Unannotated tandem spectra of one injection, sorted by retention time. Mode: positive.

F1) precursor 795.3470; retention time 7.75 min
{"ions": [[396.962, 100], [379.039, 71], [423.032, 69], [380.022, 54], [360.960, 54], [333.002, 45], [244.970, 45], [776.323, 38], [426.910, 34], [396.677, 34], [274.955, 34], [393.025, 33], [397.977, 30], [423.978, 29], [361.935, 29], [358.996, 26], [761.093, 25], [377.899, 24], [734.100, 23], [775.843, 22], [778.260, 22], [256.944, 20]]}

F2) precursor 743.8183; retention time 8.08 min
{"ions": [[422.907, 100], [350.063, 87], [724.326, 76], [565.105, 76], [351.031, 62], [714.138, 57], [348.956, 51], [726.226, 48], [447.965, 46], [404.491, 43], [416.961, 37], [394.991, 36], [348.062, 34], [725.297, 32], [449.807, 31], [727.387, 30], [698.115, 30], [323.772, 29], [418.033, 27], [644.746, 27], [501.803, 26], [548.178, 26]]}

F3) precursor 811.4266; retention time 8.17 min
{"ions": [[416.990, 100], [417.952, 25], [414.945, 11], [373.005, 7], [415.999, 6], [793.033, 4], [374.020, 3], [792.271, 2]]}

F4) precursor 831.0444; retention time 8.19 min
{"ions": [[436.978, 100], [416.994, 14], [437.961, 13], [434.953, 5], [405.964, 2], [451.930, 2]]}

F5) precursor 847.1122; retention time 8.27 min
{"ions": [[450.929, 100], [714.255, 52], [449.912, 50], [405.972, 45], [451.970, 38], [406.957, 26], [715.343, 18], [316.924, 13], [803.258, 12], [299.952, 11], [407.950, 10], [828.327, 10], [452.911, 10], [802.345, 10], [392.930, 10], [404.951, 10], [300.892, 9], [829.295, 9], [789.121, 8], [758.087, 8], [448.956, 7], [456.003, 7]]}

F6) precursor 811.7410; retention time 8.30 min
{"ions": [[417.007, 100], [418.987, 35], [794.271, 23], [777.229, 15], [793.162, 14], [417.989, 14], [687.116, 13], [396.946, 12], [750.463, 11], [780.459, 10], [792.399, 10], [524.053, 9], [331.011, 9], [579.183, 9], [729.240, 9], [585.241, 8], [792.214, 8], [794.903, 8], [795.379, 8], [712.242, 7], [567.116, 7], [751.149, 7]]}

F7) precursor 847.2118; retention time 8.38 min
{"ions": [[830.279, 100], [829.310, 58], [788.342, 20], [450.108, 18], [451.875, 17], [828.202, 16], [828.467, 16], [802.321, 15], [714.244, 14], [810.267, 14], [827.272, 13], [801.428, 13], [812.253, 12], [809.446, 12], [626.085, 11], [338.889, 11], [828.993, 11], [672.070, 11], [452.846, 11], [405.908, 11], [434.002, 11], [816.397, 10]]}

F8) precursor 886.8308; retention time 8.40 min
{"ions": [[851.434, 100], [870.495, 69], [867.363, 60], [868.337, 53], [454.965, 47], [852.261, 40], [557.053, 38], [850.357, 38], [823.273, 35], [663.053, 35], [712.522, 34], [380.053, 33], [314.959, 33], [852.525, 32], [670.163, 28], [868.143, 27], [525.834, 25], [743.304, 25], [406.865, 24], [589.022, 23], [845.991, 22], [851.056, 21]]}

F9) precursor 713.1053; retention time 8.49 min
{"ions": [[418.995, 100], [317.035, 63], [318.028, 17], [420.006, 16], [316.081, 9], [695.273, 6], [696.425, 4], [692.991, 4], [695.445, 3], [696.183, 3], [313.919, 3], [313.008, 3], [366.060, 2], [694.243, 2], [693.229, 2], [258.084, 2]]}

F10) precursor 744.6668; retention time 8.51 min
{"ions": [[727.202, 100], [726.204, 78], [405.900, 64], [349.011, 62], [419.023, 33], [450.969, 26], [347.004, 26], [728.235, 22], [725.337, 22], [449.900, 20], [406.909, 18], [451.931, 18], [362.928, 16], [330.891, 16], [636.164, 15], [388.950, 13], [520.638, 12], [318.836, 12], [401.991, 12], [347.868, 11], [469.080, 11], [408.031, 11]]}

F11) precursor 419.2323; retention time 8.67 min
{"ions": [[183.891, 100], [267.907, 91], [266.928, 60], [268.874, 45], [398.960, 43], [268.160, 36], [400.678, 27], [375.084, 21], [268.974, 15], [401.896, 14], [197.075, 3]]}

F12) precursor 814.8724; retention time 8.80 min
{"ions": [[797.440, 100], [755.648, 96], [381.022, 69], [777.397, 66], [795.199, 56], [490.928, 53], [670.303, 50], [795.400, 50], [455.004, 50], [675.147, 48], [798.374, 47], [656.523, 44], [472.960, 43], [798.149, 43], [780.360, 41], [524.178, 41], [796.442, 40], [730.334, 39], [651.979, 38], [629.991, 37], [329.959, 36], [644.241, 34]]}

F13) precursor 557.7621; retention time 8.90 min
{"ions": [[539.303, 100], [521.305, 100], [540.297, 40], [522.296, 34], [401.170, 24], [503.212, 23], [473.247, 20], [415.223, 16], [409.145, 16], [487.246, 15], [445.177, 14], [427.143, 13], [459.202, 12], [253.118, 12], [311.097, 12], [429.217, 11], [317.109, 11], [423.129, 11], [451.174, 11], [201.131, 11], [407.140, 11], [419.072, 11]]}

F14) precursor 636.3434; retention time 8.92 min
{"ions": [[317.911, 100], [340.976, 55], [373.874, 38], [302.885, 28], [345.920, 27], [591.973, 27], [617.290, 25], [374.988, 21], [619.073, 18], [318.880, 18], [620.145, 17], [359.894, 15], [620.434, 15], [449.022, 15], [604.991, 15], [245.991, 14], [273.991, 13], [616.898, 12], [598.469, 12], [319.839, 12], [268.022, 12], [562.088, 11]]}

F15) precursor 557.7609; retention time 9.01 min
{"ions": [[521.238, 100], [279.068, 91], [404.209, 62], [540.241, 58], [259.079, 55], [254.959, 49], [261.069, 42], [161.116, 27], [361.147, 26], [542.209, 26], [539.336, 23], [262.147, 20], [276.772, 20], [503.148, 16], [427.178, 16], [279.965, 15], [541.334, 15], [401.959, 12], [349.960, 11], [403.209, 10], [285.179, 10], [216.992, 9]]}

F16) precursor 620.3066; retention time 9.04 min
{"ions": [[358.925, 100], [357.896, 73], [329.866, 20], [602.039, 16], [330.947, 13], [359.894, 13], [330.039, 9], [561.053, 8], [341.923, 6], [584.123, 6], [334.975, 5], [342.895, 5], [454.865, 5], [537.023, 5], [413.799, 5], [575.147, 5], [549.084, 4], [343.338, 4], [592.304, 4], [360.192, 4], [474.085, 4], [593.272, 4]]}

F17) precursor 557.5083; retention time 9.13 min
{"ions": [[521.298, 100], [540.260, 86], [279.144, 69], [403.187, 66], [539.250, 44], [243.060, 39], [522.150, 31], [261.091, 30], [180.910, 30], [278.828, 26], [359.094, 25], [523.110, 23], [503.210, 23], [199.209, 22], [401.036, 21], [280.135, 21], [523.244, 19], [373.116, 18], [307.022, 18], [392.072, 17], [415.113, 17], [498.119, 16]]}

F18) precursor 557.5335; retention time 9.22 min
{"ions": [[539.295, 100], [278.834, 94], [389.085, 68], [264.305, 60], [521.179, 51], [372.959, 41], [321.022, 37], [278.053, 33], [523.146, 29], [172.958, 20], [279.219, 20], [243.125, 19], [261.022, 16], [220.240, 11], [319.054, 10], [442.142, 9], [250.955, 9], [394.173, 7], [265.049, 6], [522.355, 4]]}

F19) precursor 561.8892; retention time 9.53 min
{"ions": [[525.370, 100], [543.355, 96], [445.210, 61], [431.142, 57], [526.322, 47], [433.227, 45], [544.380, 30], [419.186, 25], [449.184, 24], [507.308, 23], [432.157, 22], [417.216, 21], [307.181, 20], [405.197, 19], [435.053, 18], [413.096, 17], [319.097, 16], [305.185, 13], [399.215, 13], [463.208, 13], [459.289, 13], [321.142, 12]]}

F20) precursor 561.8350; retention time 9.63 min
{"ions": [[543.369, 100], [321.147, 43], [544.366, 39], [403.240, 37], [525.186, 33], [463.178, 30], [419.252, 28], [172.990, 27], [330.991, 27], [445.297, 24], [418.272, 22], [446.268, 20], [525.589, 19], [449.178, 19], [414.209, 18], [216.991, 18], [417.118, 18], [264.866, 17], [434.334, 17], [297.240, 17], [399.022, 16], [186.991, 15]]}

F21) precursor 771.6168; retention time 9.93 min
{"ions": [[685.274, 100], [507.115, 78], [686.310, 38], [645.254, 25], [419.002, 24], [508.021, 18], [390.989, 17], [463.051, 16], [752.447, 16], [753.467, 15], [551.114, 14], [479.004, 13], [346.961, 13], [402.929, 11], [374.985, 11], [754.560, 10], [646.195, 10], [435.040, 10], [753.196, 10], [524.118, 10], [242.911, 9], [757.589, 9]]}

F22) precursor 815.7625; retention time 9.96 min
{"ions": [[729.362, 100], [730.244, 69], [551.121, 49], [732.030, 44], [797.552, 43], [463.044, 40], [733.347, 38], [331.007, 35], [735.253, 32], [732.340, 31], [595.188, 31], [798.270, 30], [783.244, 29], [394.834, 29], [270.897, 28], [257.025, 28], [771.353, 28], [552.072, 26], [491.116, 25], [626.959, 25], [403.812, 24], [753.429, 24]]}

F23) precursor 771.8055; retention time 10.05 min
{"ions": [[407.967, 100], [753.289, 94], [754.458, 90], [747.491, 61], [431.147, 55], [290.022, 50], [551.211, 49], [390.824, 47], [287.053, 46], [270.898, 46], [735.645, 45], [736.317, 44], [754.183, 43], [386.084, 39], [419.018, 38], [356.836, 38], [458.983, 36], [434.924, 35], [376.165, 35], [511.085, 35], [555.303, 34], [280.147, 34]]}

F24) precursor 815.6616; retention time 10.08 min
{"ions": [[778.951, 100], [531.297, 90], [740.085, 83], [799.242, 80], [397.866, 74], [797.258, 67], [547.178, 66], [479.053, 64], [798.272, 63], [490.945, 63], [503.010, 60], [798.500, 58], [552.147, 56], [796.338, 56], [726.210, 53], [534.047, 51], [356.084, 50], [403.865, 50], [797.981, 49], [728.460, 47], [550.268, 47], [755.353, 45]]}

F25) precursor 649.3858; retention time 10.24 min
{"ions": [[589.147, 100], [631.275, 100], [334.999, 60], [351.924, 60], [633.678, 59], [337.045, 57], [476.179, 56], [550.122, 55], [631.508, 52], [308.959, 51], [206.897, 50], [623.804, 49], [630.298, 49], [314.178, 47], [629.056, 43], [618.710, 43], [561.241, 43], [524.240, 40], [260.803, 39], [262.713, 38], [372.803, 38], [517.397, 36]]}

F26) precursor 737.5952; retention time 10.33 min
{"ions": [[719.366, 100], [393.024, 56], [693.148, 25], [558.277, 23], [310.966, 22], [718.442, 21], [542.241, 21], [266.959, 21], [641.303, 21], [523.116, 19], [675.397, 19], [420.868, 18], [440.055, 18], [448.908, 18], [603.397, 16], [252.991, 16], [390.898, 16], [647.210, 14], [717.961, 14], [406.897, 14], [489.991, 14], [663.575, 13]]}

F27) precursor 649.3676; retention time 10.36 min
{"ions": [[632.308, 100], [238.991, 41], [613.141, 38], [574.178, 37], [594.254, 32], [503.334, 27], [352.897, 27], [278.116, 26], [605.522, 26], [631.397, 23], [604.230, 23], [237.927, 21], [436.865, 21], [201.021, 17], [630.209, 17], [563.371, 16], [318.022, 16], [622.240, 15], [562.616, 14], [215.178, 14], [591.460, 14], [586.214, 13]]}

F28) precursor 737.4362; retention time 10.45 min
{"ions": [[718.343, 100], [719.397, 39], [690.396, 34], [654.299, 31], [396.178, 23], [692.284, 22], [717.598, 21], [675.414, 17], [721.539, 17], [440.999, 16], [445.077, 15], [541.305, 15], [421.022, 15], [720.116, 15], [714.553, 14], [718.640, 14], [705.303, 13], [511.084, 13], [220.022, 12], [323.867, 12], [720.447, 12], [322.866, 11]]}

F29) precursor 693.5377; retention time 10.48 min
{"ions": [[674.220, 100], [646.625, 50], [343.335, 46], [334.991, 41], [490.366, 38], [619.179, 35], [499.116, 33], [675.445, 32], [448.341, 32], [674.424, 32], [664.493, 31], [676.433, 29], [323.991, 28], [310.898, 28], [340.904, 25], [309.116, 24], [677.534, 24], [325.209, 23], [320.991, 23], [619.588, 22], [507.335, 21], [674.706, 21]]}

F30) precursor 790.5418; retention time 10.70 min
{"ions": [[591.255, 100], [592.193, 59], [773.436, 46], [693.366, 33], [708.223, 32], [629.334, 31], [744.536, 28], [547.835, 25], [493.040, 23], [688.334, 21], [244.960, 20], [690.542, 17], [771.515, 17], [753.213, 17], [772.506, 16], [498.147, 16], [495.960, 16], [442.816, 16], [595.366, 15], [772.154, 15], [689.217, 14], [755.335, 14]]}

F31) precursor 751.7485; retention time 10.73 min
{"ions": [[732.508, 100], [593.117, 82], [733.380, 79], [318.928, 74], [437.106, 58], [569.101, 48], [714.235, 44], [700.865, 43], [707.282, 41], [452.974, 40], [735.549, 39], [732.128, 39], [687.272, 39], [570.001, 37], [469.959, 36], [715.331, 34], [696.772, 33], [438.928, 33], [612.366, 33], [350.960, 29], [332.928, 29], [652.491, 28]]}

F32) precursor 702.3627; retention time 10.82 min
{"ions": [[685.352, 100], [503.020, 91], [682.612, 85], [405.066, 80], [683.253, 44], [684.390, 38], [647.303, 36], [664.527, 35], [559.087, 35], [683.438, 32], [415.057, 32], [319.116, 29], [665.307, 29], [353.830, 27], [629.332, 27], [425.146, 26], [646.241, 26], [239.991, 25], [307.897, 23], [603.136, 23], [263.147, 23], [283.929, 21]]}

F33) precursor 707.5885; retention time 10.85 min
{"ions": [[488.084, 100], [689.235, 97], [691.393, 92], [408.272, 88], [663.249, 86], [625.991, 76], [394.108, 75], [453.303, 75], [691.929, 71], [536.154, 66], [234.834, 66], [437.795, 56], [350.897, 54], [690.389, 49], [321.991, 49], [675.428, 49], [545.070, 48], [293.240, 48], [524.962, 46], [623.772, 45], [394.922, 45], [671.088, 43]]}

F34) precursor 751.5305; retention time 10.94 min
{"ions": [[732.352, 100], [456.079, 59], [406.178, 58], [733.595, 49], [732.647, 49], [395.924, 42], [706.272, 41], [668.483, 36], [455.032, 36], [692.026, 34], [669.214, 34], [706.960, 34], [514.085, 33], [336.024, 33], [476.022, 31], [707.581, 31], [578.348, 31], [466.929, 30], [427.022, 28], [590.403, 26], [452.084, 25], [412.117, 25]]}

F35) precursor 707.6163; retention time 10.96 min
{"ions": [[396.959, 100], [690.366, 91], [419.015, 86], [689.386, 65], [394.859, 56], [350.887, 52], [411.992, 50], [337.979, 49], [336.932, 47], [547.132, 47], [412.943, 47], [663.291, 46], [395.939, 46], [672.473, 42], [456.906, 40], [392.058, 39], [662.330, 39], [393.960, 38], [424.111, 38], [408.942, 36], [564.085, 34], [570.428, 34]]}

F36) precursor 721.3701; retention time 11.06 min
{"ions": [[703.370, 100], [704.369, 59], [475.150, 41], [702.365, 30], [336.958, 13], [503.303, 12], [442.976, 11], [701.335, 10], [407.053, 9], [476.141, 9], [705.511, 9], [622.091, 7], [287.897, 7], [438.803, 6], [477.039, 6], [336.179, 6], [687.653, 5], [662.397, 5], [704.022, 5], [264.272, 5], [705.202, 5], [677.465, 5]]}

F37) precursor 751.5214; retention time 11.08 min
{"ions": [[631.332, 100], [632.369, 34], [633.407, 22], [734.316, 19], [732.457, 17], [691.282, 16], [751.518, 14], [749.470, 12], [438.818, 11], [688.396, 10], [686.866, 10], [733.371, 10], [478.963, 9], [437.028, 8], [711.261, 8], [631.760, 8], [659.775, 7], [437.897, 7], [445.204, 7], [731.381, 7], [334.960, 7], [367.085, 6]]}

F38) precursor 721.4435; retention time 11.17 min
{"ions": [[703.356, 100], [704.385, 77], [408.944, 71], [410.931, 55], [426.975, 45], [476.122, 44], [475.151, 28], [704.740, 27], [421.179, 25], [702.127, 24], [553.147, 22], [370.772, 22], [705.488, 21], [407.052, 21], [701.699, 18], [405.074, 18], [334.942, 17], [643.275, 17], [587.346, 16], [341.056, 16], [220.928, 15], [467.184, 14]]}

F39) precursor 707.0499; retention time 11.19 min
{"ions": [[392.958, 100], [394.917, 75], [410.961, 71], [587.292, 57], [588.307, 33], [395.953, 28], [393.980, 24], [411.921, 15], [687.481, 12], [689.396, 8], [349.083, 6], [396.991, 5], [452.178, 4], [587.756, 4], [672.248, 3], [663.244, 3], [653.647, 3], [688.459, 3], [642.097, 3], [627.305, 3], [391.066, 3], [265.084, 3]]}

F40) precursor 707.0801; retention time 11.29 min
{"ions": [[392.917, 100], [394.901, 67], [687.308, 39], [411.022, 34], [587.239, 24], [396.100, 19], [565.263, 19], [689.523, 19], [670.418, 17], [407.108, 15], [397.115, 14], [690.319, 13], [394.002, 13], [690.552, 13], [392.013, 12], [293.101, 12], [564.209, 11], [663.348, 10], [338.115, 10], [413.066, 10], [412.073, 9], [689.227, 9]]}

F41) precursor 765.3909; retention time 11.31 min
{"ions": [[370.980, 100], [569.170, 13], [746.487, 8], [352.917, 8], [437.983, 8], [664.277, 6], [509.331, 6], [622.384, 6], [747.454, 6], [736.450, 5], [372.001, 5], [721.359, 4], [293.064, 4], [510.218, 4], [702.287, 4], [453.045, 4], [436.991, 4], [553.304, 4], [745.431, 4], [719.358, 4], [483.099, 4], [395.000, 3]]}

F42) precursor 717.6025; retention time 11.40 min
{"ions": [[335.116, 100], [404.966, 66], [699.373, 54], [503.086, 40], [673.351, 36], [473.110, 31], [406.084, 31], [402.967, 28], [337.052, 21], [317.094, 20], [504.216, 20], [700.506, 18], [698.331, 16], [674.311, 16], [354.961, 16], [689.333, 16], [701.251, 15], [529.268, 14], [423.152, 13], [336.009, 13], [675.329, 13], [684.395, 12]]}

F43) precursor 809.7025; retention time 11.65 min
{"ions": [[791.329, 100], [792.369, 62], [353.099, 52], [790.449, 52], [793.387, 37], [479.089, 31], [560.268, 31], [791.605, 29], [751.373, 26], [509.215, 22], [790.773, 19], [478.070, 18], [495.200, 17], [553.353, 16], [643.781, 16], [767.329, 15], [773.304, 14], [644.368, 13], [643.313, 13], [562.237, 13], [753.702, 13], [521.241, 13]]}

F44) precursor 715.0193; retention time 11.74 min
{"ions": [[696.334, 100], [697.398, 38], [640.290, 28], [641.368, 23], [402.979, 21], [698.364, 19], [695.399, 18], [433.061, 14], [333.040, 14], [315.070, 10], [418.984, 6], [334.979, 6], [695.770, 5], [651.097, 5], [313.125, 4], [435.026, 4], [316.148, 4], [653.429, 3], [666.454, 3], [336.053, 3], [667.535, 3], [549.210, 3]]}

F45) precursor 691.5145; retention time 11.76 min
{"ions": [[673.346, 100], [379.025, 98], [453.047, 98], [675.419, 56], [337.073, 45], [333.077, 33], [380.078, 28], [672.348, 26], [674.607, 25], [194.991, 25], [378.006, 22], [319.048, 22], [295.040, 21], [674.244, 20], [645.600, 19], [376.957, 19], [652.398, 17], [335.003, 17], [362.178, 17], [392.976, 16], [520.123, 15], [435.022, 15]]}

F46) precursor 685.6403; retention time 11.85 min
{"ions": [[666.635, 100], [667.670, 39], [667.360, 17], [371.054, 14], [337.112, 11], [318.983, 9], [393.033, 8], [668.716, 7], [669.503, 7], [338.129, 6], [438.240, 6], [390.955, 6], [668.308, 5], [648.486, 5], [423.147, 4], [336.147, 4], [335.113, 4], [316.989, 3], [649.700, 3], [631.272, 3], [396.209, 3], [273.240, 3]]}

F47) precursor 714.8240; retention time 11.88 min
{"ions": [[333.069, 100], [433.099, 58], [434.112, 46], [315.033, 32], [698.312, 31], [405.053, 31], [435.013, 25], [671.347, 21], [416.984, 20], [696.460, 20], [419.053, 19], [640.319, 18], [402.892, 17], [543.319, 15], [333.974, 15], [377.095, 13], [415.012, 13], [698.619, 12], [318.957, 12], [697.205, 11], [697.421, 11], [672.414, 9]]}

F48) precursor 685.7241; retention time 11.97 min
{"ions": [[666.608, 100], [667.619, 59], [317.056, 22], [668.577, 20], [648.554, 14], [365.077, 8], [667.759, 8], [669.221, 7], [373.078, 7], [630.591, 6], [404.803, 6], [283.178, 5], [285.883, 5], [393.008, 5], [336.772, 5], [431.022, 5], [531.097, 5], [626.397, 4], [422.959, 4], [618.433, 4], [515.161, 4], [433.131, 4]]}

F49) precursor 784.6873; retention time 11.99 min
{"ions": [[767.355, 100], [503.288, 81], [738.349, 74], [613.333, 71], [765.403, 71], [611.359, 62], [704.303, 62], [748.523, 57], [489.085, 53], [701.264, 52], [766.403, 51], [422.987, 51], [548.313, 49], [702.196, 48], [534.260, 47], [334.960, 45], [747.327, 43], [443.116, 42], [375.046, 42], [468.926, 39], [741.460, 39], [768.523, 37]]}

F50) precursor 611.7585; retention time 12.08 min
{"ions": [[299.035, 100], [334.997, 68], [300.065, 15], [336.073, 15], [333.058, 12], [296.987, 9], [316.955, 8], [301.008, 8], [337.113, 5], [298.023, 2]]}

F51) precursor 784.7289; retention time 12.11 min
{"ions": [[765.305, 100], [767.365, 63], [510.094, 56], [703.241, 54], [604.333, 51], [700.914, 46], [506.878, 44], [702.222, 43], [748.645, 42], [504.154, 41], [766.486, 41], [655.351, 40], [740.886, 39], [599.336, 36], [492.397, 36], [522.231, 36], [581.053, 36], [768.502, 34], [358.919, 33], [773.580, 33], [391.991, 33], [385.182, 31]]}

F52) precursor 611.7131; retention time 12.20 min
{"ions": [[335.152, 100], [299.068, 78], [333.039, 45], [296.997, 44], [497.272, 43], [314.974, 37], [299.981, 32], [420.935, 24], [409.084, 23], [538.059, 23], [326.928, 22], [303.084, 22], [261.959, 20], [593.814, 19], [407.022, 18], [369.116, 18], [339.178, 18], [300.129, 18], [295.209, 17], [474.022, 17], [594.304, 16], [435.178, 16]]}

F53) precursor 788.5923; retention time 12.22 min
{"ions": [[531.217, 100], [769.526, 57], [505.298, 46], [771.506, 41], [770.469, 30], [615.529, 30], [768.488, 24], [599.337, 24], [537.261, 24], [539.243, 23], [463.106, 22], [746.305, 21], [705.144, 21], [757.611, 20], [587.154, 20], [708.106, 20], [647.303, 20], [711.618, 19], [532.183, 19], [600.272, 18], [331.053, 17], [616.283, 17]]}

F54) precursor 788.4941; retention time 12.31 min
{"ions": [[531.232, 100], [532.202, 38], [771.483, 35], [536.249, 21], [770.426, 18], [599.471, 17], [769.483, 16], [284.929, 15], [533.240, 14], [616.434, 13], [505.170, 13], [478.018, 13], [615.309, 12], [751.490, 12], [577.318, 11], [249.031, 10], [534.149, 10], [507.110, 10], [772.519, 9], [449.116, 9], [745.640, 9], [752.556, 8]]}

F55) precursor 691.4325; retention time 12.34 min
{"ions": [[672.396, 100], [335.050, 58], [673.303, 51], [393.069, 50], [649.399, 45], [675.395, 43], [671.399, 34], [519.022, 33], [674.406, 33], [673.537, 30], [689.569, 24], [645.254, 24], [381.055, 24], [463.116, 23], [395.985, 22], [410.192, 22], [623.334, 21], [531.149, 21], [364.022, 20], [573.301, 20], [422.885, 20], [437.171, 20]]}

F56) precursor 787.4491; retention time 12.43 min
{"ions": [[531.210, 100], [532.203, 43], [505.182, 27], [767.519, 26], [538.292, 26], [536.233, 23], [600.391, 19], [599.336, 18], [615.409, 12], [616.413, 11], [770.431, 11], [491.135, 9], [768.472, 9], [490.149, 9], [769.311, 9], [529.134, 8], [577.428, 7], [722.644, 7], [326.983, 7], [727.397, 7], [392.963, 7], [463.032, 6]]}

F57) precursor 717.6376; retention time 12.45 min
{"ions": [[335.037, 100], [402.979, 87], [699.384, 65], [700.378, 44], [701.367, 40], [673.475, 30], [336.048, 27], [404.029, 20], [698.539, 20], [317.078, 19], [421.015, 16], [575.337, 15], [545.200, 15], [436.060, 15], [319.082, 13], [435.105, 13], [659.397, 12], [406.966, 12], [376.946, 12], [336.930, 11], [434.165, 11], [405.013, 11]]}

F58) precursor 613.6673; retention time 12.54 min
{"ions": [[335.050, 100], [337.050, 29], [299.041, 26], [336.020, 15], [316.998, 13], [333.004, 11], [338.063, 6], [301.097, 3], [334.004, 3], [319.009, 3], [317.958, 2]]}

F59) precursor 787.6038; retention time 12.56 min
{"ions": [[538.328, 100], [531.225, 86], [599.399, 31], [539.302, 31], [505.255, 25], [532.204, 16], [536.263, 13], [537.323, 11], [489.225, 11], [506.165, 9], [613.331, 9], [248.951, 8], [615.346, 8], [600.438, 8], [529.206, 7], [770.431, 7], [578.449, 7], [503.282, 7], [767.497, 7], [740.484, 6], [577.343, 6], [769.472, 5]]}

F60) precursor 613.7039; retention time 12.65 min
{"ions": [[335.028, 100], [301.059, 45], [299.010, 43], [337.038, 35], [300.083, 15], [317.080, 14], [335.989, 13], [302.067, 11], [318.066, 5], [338.250, 5], [318.987, 4], [319.352, 3], [595.360, 3], [611.452, 2]]}

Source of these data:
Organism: Fungi
Mass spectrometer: amaZon X
Preparation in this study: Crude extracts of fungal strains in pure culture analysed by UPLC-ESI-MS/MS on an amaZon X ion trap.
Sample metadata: material: crude extract of pure fungal culture; method: UPLC-ESI-MS/MS, amaZon X; setting: root endosphere isolate
Dataset: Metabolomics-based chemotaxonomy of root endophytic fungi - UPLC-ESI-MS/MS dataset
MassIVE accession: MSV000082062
